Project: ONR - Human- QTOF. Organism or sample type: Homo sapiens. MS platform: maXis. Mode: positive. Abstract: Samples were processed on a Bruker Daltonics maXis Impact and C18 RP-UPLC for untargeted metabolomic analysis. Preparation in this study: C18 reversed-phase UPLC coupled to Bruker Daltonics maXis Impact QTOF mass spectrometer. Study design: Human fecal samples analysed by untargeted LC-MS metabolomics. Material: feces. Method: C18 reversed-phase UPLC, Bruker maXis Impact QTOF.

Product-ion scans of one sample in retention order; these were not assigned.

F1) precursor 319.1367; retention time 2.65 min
mz,intensity
319.137,100
303.141,20
171.098,20
275.111,14
276.117,3
261.130,2
217.102,2
231.085,2
243.116,2
150.076,2
202.096,2
304.147,1
317.171,1
193.127,1
151.083,1
172.102,1
154.083,1
317.145,1

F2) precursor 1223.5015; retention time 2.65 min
mz,intensity
221.101,100
143.070,87
203.092,70
279.144,24
185.081,23
383.153,20
441.194,11
155.071,8
145.050,7
144.073,7
97.028,7
113.059,7
222.104,7
325.113,6
204.097,5
173.081,5
384.159,5
163.059,5

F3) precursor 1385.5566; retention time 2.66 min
mz,intensity
221.102,100
143.070,88
203.092,69
383.155,37
441.195,21
185.081,19
325.113,19
279.144,18
222.107,12
204.096,10
603.254,8
97.027,6
163.060,6
173.081,5
442.197,5
145.049,4
863.340,4
144.076,4

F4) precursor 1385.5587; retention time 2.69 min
mz,intensity
221.102,100
143.070,67
203.092,48
383.154,25
441.196,15
279.143,10
325.114,10
222.105,8
384.161,8
185.081,6
163.062,6
145.050,6
97.029,6
204.093,5
173.079,5
144.075,5
545.204,4
863.329,4

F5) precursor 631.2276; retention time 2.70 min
mz,intensity
631.228,100
321.103,90
350.124,81
440.155,39
330.105,29
431.152,27
301.085,26
127.039,25
431.652,24
240.079,23
411.135,23
521.183,21
249.082,21
541.198,20
220.062,19
319.070,19
143.070,16
217.039,13

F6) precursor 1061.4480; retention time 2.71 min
mz,intensity
203.092,100
143.070,95
221.104,71
185.081,55
279.145,39
113.060,28
155.069,21
383.153,19
97.030,17
144.073,16
204.094,12
280.152,11
85.029,11
243.123,8
145.051,8
179.094,8
127.038,7
186.080,7

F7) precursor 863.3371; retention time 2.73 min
mz,intensity
863.336,100
143.076,2
550.198,2
203.092,2
221.099,2
321.101,2
622.026,1
243.084,1
440.653,1
350.120,1
463.180,1
550.698,1
684.280,1
674.205,1
683.273,1
663.244,1

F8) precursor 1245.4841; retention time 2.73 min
mz,intensity
1245.484,100
864.338,3
863.345,3
143.074,2
1083.418,2

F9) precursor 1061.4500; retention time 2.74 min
mz,intensity
143.070,100
203.092,81
185.081,49
221.102,47
279.143,46
383.153,16
113.061,14
144.072,13
155.071,9
173.078,8
441.198,7
97.029,7
186.085,7
179.090,6
204.093,4
222.106,4
280.147,4
127.039,4

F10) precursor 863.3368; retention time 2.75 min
mz,intensity
863.337,100
550.201,5
143.070,3
683.289,3
440.158,2
550.694,2
203.090,2
243.083,2
365.108,2
240.072,1
631.223,1
350.124,1
321.104,1
239.127,1

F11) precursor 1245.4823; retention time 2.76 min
mz,intensity
1245.485,100
701.284,3
632.246,3
631.224,2
631.732,2
1242.972,1

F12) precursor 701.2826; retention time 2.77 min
mz,intensity
701.283,100
644.007,11
243.084,9
143.070,7
97.028,7
521.218,7
203.092,7
140.068,6
405.141,5
585.207,4
645.005,4
423.150,4
365.107,3
185.080,3
625.240,2
145.050,2
359.128,2
244.087,2

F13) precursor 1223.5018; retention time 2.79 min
mz,intensity
143.070,100
221.101,85
203.092,67
185.081,33
279.144,33
383.155,23
441.199,17
97.029,12
113.060,8
325.114,8
144.074,8
145.050,8
155.070,7
222.106,7
204.093,5
243.122,5
163.061,5
173.081,5

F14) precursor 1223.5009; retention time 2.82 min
mz,intensity
143.070,100
221.102,84
203.091,76
185.081,29
279.144,27
383.155,24
441.197,14
222.106,8
97.029,8
163.060,8
204.094,7
325.113,7
145.049,6
113.060,6
144.075,6
173.081,5
186.085,3
155.071,3

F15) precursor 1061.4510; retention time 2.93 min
mz,intensity
143.070,100
203.091,61
221.102,49
185.081,33
279.144,22
97.029,12
383.155,10
113.059,9
145.050,8
243.121,8
441.196,7
222.105,7
204.096,7
261.132,6
144.073,6
127.038,6
173.081,5
111.044,4

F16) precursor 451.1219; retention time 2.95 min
mz,intensity
451.123,100
331.174,22
332.176,5
371.165,5
449.142,5
142.939,5
283.113,3
239.084,2
372.169,2
265.102,2
333.177,2
321.104,1
195.063,1
259.049,1
287.149,1
262.131,1
449.201,1
143.068,1

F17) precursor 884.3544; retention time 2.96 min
mz,intensity
143.070,100
203.092,73
221.102,64
185.082,26
97.029,20
383.153,15
145.050,14
163.061,14
325.113,10
113.060,8
144.073,8
204.094,8
441.198,7
222.106,6
173.081,6
127.039,6
279.143,6
85.029,5

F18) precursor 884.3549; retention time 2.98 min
mz,intensity
143.070,100
203.091,70
221.102,55
185.081,23
97.029,17
145.050,15
383.154,12
163.060,11
325.113,11
173.082,9
222.105,8
127.038,7
279.143,7
204.095,7
113.060,6
144.075,6
85.028,5
155.070,4

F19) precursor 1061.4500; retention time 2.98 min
mz,intensity
143.070,100
203.092,64
221.102,47
279.143,33
185.081,27
97.029,12
243.123,9
144.073,9
145.050,8
441.196,7
383.155,7
204.095,6
113.061,6
261.135,6
85.029,5
173.079,5
161.081,5
167.069,5

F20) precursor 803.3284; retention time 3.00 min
mz,intensity
143.070,100
203.092,61
221.101,40
185.081,24
97.029,24
145.050,15
163.060,10
127.040,10
383.155,9
113.060,8
204.094,8
144.074,8
85.029,8
155.071,6
279.145,6
173.081,6
117.054,5
325.115,4

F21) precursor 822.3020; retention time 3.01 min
mz,intensity
822.301,100
143.069,30
321.103,25
350.123,25
431.148,20
203.092,18
631.227,17
411.133,15
541.199,14
521.183,12
97.029,11
541.699,11
431.654,10
712.250,10
185.082,9
330.108,9
440.154,8
262.131,8

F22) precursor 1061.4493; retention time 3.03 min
mz,intensity
143.070,100
203.092,41
221.102,37
279.144,30
185.081,25
243.122,11
161.081,10
144.073,10
97.028,9
383.153,8
261.133,7
145.051,6
167.071,6
179.092,6
204.094,4
155.070,4
113.061,4
441.197,4

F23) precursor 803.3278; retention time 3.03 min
mz,intensity
143.070,100
203.091,54
221.103,38
185.081,27
97.028,23
145.049,17
144.074,10
163.060,8
85.029,8
127.039,8
113.060,7
279.144,6
383.154,6
173.081,6
155.070,6
204.094,5
325.114,4
186.085,4

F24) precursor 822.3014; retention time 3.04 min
mz,intensity
822.303,100
321.103,26
143.070,23
350.122,18
431.149,18
732.271,17
602.205,13
97.029,12
521.681,12
521.181,11
431.653,11
541.191,11
221.105,10
411.131,10
631.227,10
262.129,10
622.224,9
203.093,9

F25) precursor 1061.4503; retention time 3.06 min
mz,intensity
143.070,100
221.102,45
203.091,42
279.144,38
185.080,31
243.124,14
161.081,12
261.134,11
144.075,8
383.155,7
222.106,6
127.040,6
179.092,5
97.029,5
113.060,5
85.028,5
280.147,4
325.114,4

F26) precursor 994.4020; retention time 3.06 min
mz,intensity
143.070,100
221.102,88
203.091,63
383.155,24
185.081,21
97.029,15
279.145,12
145.049,11
222.106,11
262.128,9
204.094,8
325.114,8
113.060,8
163.060,8
441.196,7
144.074,7
173.080,6
155.070,6

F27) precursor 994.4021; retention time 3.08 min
mz,intensity
143.070,100
221.102,68
203.092,63
185.080,24
383.155,19
97.029,18
279.143,14
325.115,10
163.060,10
262.129,10
145.051,9
204.094,8
144.074,7
222.105,7
441.195,7
173.081,7
85.029,6
155.070,6

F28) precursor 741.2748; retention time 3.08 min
mz,intensity
741.275,100
350.123,43
321.102,33
143.070,32
330.108,19
431.149,16
521.182,15
460.169,14
631.230,13
411.134,12
440.152,12
651.743,11
240.075,11
440.657,11
651.241,11
203.092,10
249.082,10
550.199,10

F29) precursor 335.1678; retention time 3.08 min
mz,intensity
335.168,100
303.142,58
304.146,5
261.135,4
208.095,2
333.152,2
70.065,2
84.081,2
305.151,1
213.111,1
164.071,1
102.093,1

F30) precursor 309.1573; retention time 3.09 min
mz,intensity
275.091,100
225.075,99
181.049,78
129.026,42
231.066,40
151.039,38
260.071,32
276.094,25
173.052,21
226.082,15
182.051,12
203.031,12
137.045,9
274.043,8
232.068,8
116.069,8
145.049,8
84.081,8

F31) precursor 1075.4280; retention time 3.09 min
mz,intensity
143.070,100
221.102,96
203.091,66
383.154,37
185.081,24
325.113,20
97.028,14
441.193,14
279.145,14
145.049,11
163.060,10
204.095,10
545.210,8
222.105,8
173.082,8
144.075,8
85.029,7
127.038,6

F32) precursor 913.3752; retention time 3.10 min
mz,intensity
143.070,100
221.102,65
203.091,62
185.081,32
97.028,18
279.144,12
145.049,12
383.155,9
204.095,9
113.060,9
144.074,9
127.039,8
85.029,8
173.081,8
163.060,7
222.105,7
441.197,6
155.071,6

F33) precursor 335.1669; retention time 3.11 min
mz,intensity
335.167,100
303.141,94
304.146,10
333.159,4
288.167,3
164.072,3
192.102,3
236.093,3
84.083,2
301.126,2
305.144,2
217.099,2
130.087,2
224.105,2
86.098,2
125.071,2
245.135,2

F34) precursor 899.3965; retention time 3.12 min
mz,intensity
143.070,100
185.081,47
203.091,37
279.144,22
221.102,17
243.122,16
161.081,15
97.029,12
167.071,10
144.072,9
113.060,9
155.070,9
261.134,8
127.038,8
117.091,7
337.184,6
145.049,6
280.147,6

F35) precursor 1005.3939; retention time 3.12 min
mz,intensity
143.070,100
221.102,68
203.092,59
185.081,33
243.083,30
279.145,25
405.137,19
625.227,17
145.049,17
97.029,16
383.154,15
325.115,12
845.327,11
441.197,10
163.059,10
127.037,9
85.029,9
463.175,8

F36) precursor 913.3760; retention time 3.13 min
mz,intensity
143.070,100
203.091,64
221.102,51
185.081,30
97.029,17
279.143,14
145.049,12
383.155,10
113.061,9
441.197,8
144.075,7
163.060,7
204.094,7
127.040,7
173.081,7
222.104,7
155.071,7
325.113,6

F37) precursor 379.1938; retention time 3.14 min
mz,intensity
379.194,100
377.136,10
361.146,4
377.196,4
362.148,2
180.101,2
376.196,2
163.082,2
182.117,2
110.070,1
86.093,1
209.094,1
323.146,1
204.111,1
151.073,1
215.137,1
216.066,1
287.141,1

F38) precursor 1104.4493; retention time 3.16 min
mz,intensity
143.070,100
221.102,89
203.091,73
185.080,31
383.154,29
279.143,21
441.197,16
145.050,12
97.029,11
325.113,10
163.059,10
222.106,9
204.097,8
144.073,8
113.060,8
127.039,7
155.071,6
173.082,5

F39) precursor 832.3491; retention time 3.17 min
mz,intensity
143.070,100
203.091,66
185.082,41
221.102,39
97.029,16
279.145,15
85.029,11
145.050,10
155.070,10
113.059,8
127.040,8
144.075,8
173.079,7
204.096,6
222.105,5
383.154,5
261.135,5
117.055,5

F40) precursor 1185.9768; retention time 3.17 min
mz,intensity
221.102,100
143.070,94
203.091,67
383.155,42
279.145,24
185.081,22
325.113,16
441.197,16
97.029,14
145.048,13
163.060,10
222.106,10
113.059,9
204.095,8
384.156,7
144.073,7
127.039,6
603.250,5

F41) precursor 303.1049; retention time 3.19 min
mz,intensity
303.105,100
245.099,26
188.071,7
146.059,7
228.156,5
246.104,4
159.093,4
84.079,3
167.073,3
246.169,3
211.088,3
180.102,3
72.081,3
166.085,2
259.146,2
132.103,2
177.054,2
230.084,2

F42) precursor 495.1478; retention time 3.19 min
mz,intensity
495.148,100
375.199,16
376.203,3
415.191,2
493.167,1
239.086,1
142.940,1
327.137,1

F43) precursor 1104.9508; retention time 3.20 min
mz,intensity
143.070,100
221.102,91
203.091,80
185.081,33
383.155,32
279.144,23
441.197,15
97.029,14
325.113,14
222.106,12
145.049,11
163.060,10
144.074,7
113.061,7
204.095,7
173.082,6
545.210,6
127.039,5

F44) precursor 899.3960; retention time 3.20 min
mz,intensity
143.070,100
185.081,30
161.081,24
203.092,21
279.144,20
243.123,15
221.102,13
261.134,11
144.073,8
119.070,8
97.030,8
167.070,7
179.092,6
101.060,5
155.072,5
127.038,5
85.028,4
113.060,3

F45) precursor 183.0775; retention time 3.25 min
mz,intensity
145.017,100
100.992,88
163.028,82
119.001,37
139.052,30
126.045,23
181.039,19
161.065,18
98.976,15
124.993,15
117.039,15
137.013,11
113.036,11
143.001,11
161.013,9
148.057,8
112.992,7
104.030,5

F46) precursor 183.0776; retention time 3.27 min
mz,intensity
145.018,100
100.992,74
163.028,72
119.002,45
139.053,21
126.043,16
117.039,15
181.038,15
98.976,15
124.992,13
143.002,9
97.969,8
161.015,8
95.027,7
164.030,6
112.992,6
161.064,5
137.011,4

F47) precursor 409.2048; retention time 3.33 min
mz,intensity
391.193,100
409.203,74
407.189,73
392.199,16
347.169,9
393.204,5
235.109,4
345.188,3
365.147,3
343.141,3
305.156,2
281.115,2
325.133,2
218.089,2

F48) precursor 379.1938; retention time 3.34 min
mz,intensity
379.194,100
347.169,15
348.172,2
305.155,2
239.102,2
319.135,1
261.130,1
377.140,1
377.178,1
136.076,1
377.206,1
120.083,1
138.092,1
132.079,1
360.190,1
275.113,1
317.155,1
84.082,1

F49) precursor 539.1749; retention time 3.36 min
mz,intensity
539.175,100
419.227,13
420.229,3
537.195,1
459.220,1
239.087,1

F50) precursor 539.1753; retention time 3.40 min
mz,intensity
539.175,100
419.225,14
420.226,3
537.203,3
459.220,1
437.237,1
239.088,1
421.233,1
265.102,1
142.941,1
331.177,1
375.199,1

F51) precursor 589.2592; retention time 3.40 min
mz,intensity
589.258,100
481.265,77
409.173,52
437.240,22
499.188,22
527.223,20
558.009,17
205.092,16
393.213,16
455.162,13
419.228,10
482.265,10
125.059,9
349.184,9
375.195,9
571.242,9
277.093,9
116.070,8

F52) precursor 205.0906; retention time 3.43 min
mz,intensity
145.017,100
163.028,70
189.044,64
100.992,63
139.052,36
161.065,33
126.044,23
181.039,23
119.002,23
183.078,20
117.039,13
143.002,11
137.012,9
113.036,8
148.057,8
161.013,7
124.992,7
98.975,6

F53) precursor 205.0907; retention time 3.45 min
mz,intensity
145.018,100
163.028,69
100.991,63
189.043,55
139.052,38
161.065,23
119.003,21
126.045,20
181.038,18
183.077,11
143.002,11
148.057,11
124.991,10
177.045,8
187.026,7
98.977,7
117.039,7
113.037,7

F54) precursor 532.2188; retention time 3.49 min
mz,intensity
473.145,100
474.149,26
275.092,13
532.219,8
325.108,5
342.111,5
297.113,5
475.151,5
265.087,5
293.082,4
231.066,4
276.095,2
357.134,2
143.034,2

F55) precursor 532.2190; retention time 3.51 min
mz,intensity
473.145,100
474.149,25
275.092,15
532.218,8
342.111,6
297.113,6
265.086,6
325.108,6
293.082,5
475.151,5
231.065,5
143.034,3
357.134,2
276.096,2
458.121,2
237.092,2

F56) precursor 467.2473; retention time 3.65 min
mz,intensity
467.247,100
465.195,19
407.190,11
349.185,2
435.222,2
408.191,1
215.119,1
164.071,1

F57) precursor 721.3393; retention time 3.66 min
mz,intensity
721.338,100
636.326,21
481.262,16
497.228,15
569.317,13
483.195,13
393.211,13
439.176,12
525.285,12
395.142,12
249.117,10
437.234,9
499.195,9
615.273,8
571.249,8
375.204,6
323.087,6
498.235,6

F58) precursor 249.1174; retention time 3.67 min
mz,intensity
233.070,100
189.044,98
145.018,90
163.028,73
207.055,68
161.065,61
227.105,42
100.992,39
183.078,35
205.091,34
139.052,31
249.118,30
181.039,21
119.002,16
126.044,12
174.072,11
148.057,9
152.060,9

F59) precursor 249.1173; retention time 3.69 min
mz,intensity
145.018,100
189.044,99
233.071,92
163.028,79
207.055,77
161.065,63
100.991,49
227.104,41
139.052,35
183.079,34
249.118,34
205.092,31
181.038,27
119.002,19
126.044,14
148.058,11
225.066,10
143.003,9

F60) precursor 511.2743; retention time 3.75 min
mz,intensity
511.274,100
509.222,43
451.217,13
452.219,3
393.210,2
479.250,1
